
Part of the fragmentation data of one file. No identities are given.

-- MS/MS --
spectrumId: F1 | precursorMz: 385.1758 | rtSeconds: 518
# m/e  Abund
241.0794  172
204.0766  233
188.0659  269
171.0690  153
164.0655  363
163.0545  181
160.0733  402
158.0553  189
144.0825  369
132.0460  1000

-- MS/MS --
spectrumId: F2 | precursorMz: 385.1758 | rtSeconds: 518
# m/e  Abund
252.1269  142
236.1283  280
234.8585  169
223.1263  154
213.1068  151
174.0471  172
161.0808  144
160.0732  628
144.0807  336
132.0426  1000

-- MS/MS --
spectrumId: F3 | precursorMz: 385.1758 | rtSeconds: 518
# m/e  Abund
280.1269  111
220.7617  143
204.0814  136
164.0716  171
161.0740  127
160.0739  1000
150.0920  173
132.0406  364
122.9881  207
107.0755  97

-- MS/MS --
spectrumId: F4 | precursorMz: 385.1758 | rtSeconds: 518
# m/e  Abund
385.1743  1000
268.1519  307
241.0593  231
204.0704  285
164.0667  278
160.0736  362
157.0609  335
132.0466  733
123.1147  346
115.0509  509

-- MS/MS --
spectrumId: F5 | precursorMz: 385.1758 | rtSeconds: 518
# m/e  Abund
205.0854  246
182.0623  103
173.0842  164
160.0708  746
144.0802  657
132.0442  1000
115.0534  323
112.0523  111
108.0476  102
106.0368  141

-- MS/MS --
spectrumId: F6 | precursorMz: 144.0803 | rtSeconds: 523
# m/e  Abund
141.1040  42
103.1310  72
102.1281  1000

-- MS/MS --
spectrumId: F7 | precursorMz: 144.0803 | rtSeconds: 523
# m/e  Abund
144.0773  1000
128.0494  64
127.0541  193
103.0522  26
101.0375  59

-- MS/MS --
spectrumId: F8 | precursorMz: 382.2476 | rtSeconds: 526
# m/e  Abund
382.2480  1000

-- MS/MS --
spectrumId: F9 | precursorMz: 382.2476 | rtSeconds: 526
# m/e  Abund
382.2487  306
337.1897  229
248.0939  149
188.0695  207
164.0670  426
160.0774  304
158.0587  218
144.0767  245
132.0440  1000
122.0590  157

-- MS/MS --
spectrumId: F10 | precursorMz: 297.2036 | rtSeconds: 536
# m/e  Abund
297.2047  1000

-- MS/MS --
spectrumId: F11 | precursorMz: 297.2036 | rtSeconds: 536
# m/e  Abund
281.1985  451
238.1599  1000
220.1127  510
207.1071  636
201.0966  544
183.1300  680
173.0865  948
167.0732  959
154.1121  797
110.0916  474

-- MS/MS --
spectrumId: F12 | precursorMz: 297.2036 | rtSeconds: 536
# m/e  Abund
198.1087  507
189.1246  690
180.0719  539
172.1098  695
159.0980  506
152.0633  1000
146.0591  609
143.0731  1000
124.1118  533
121.1005  709
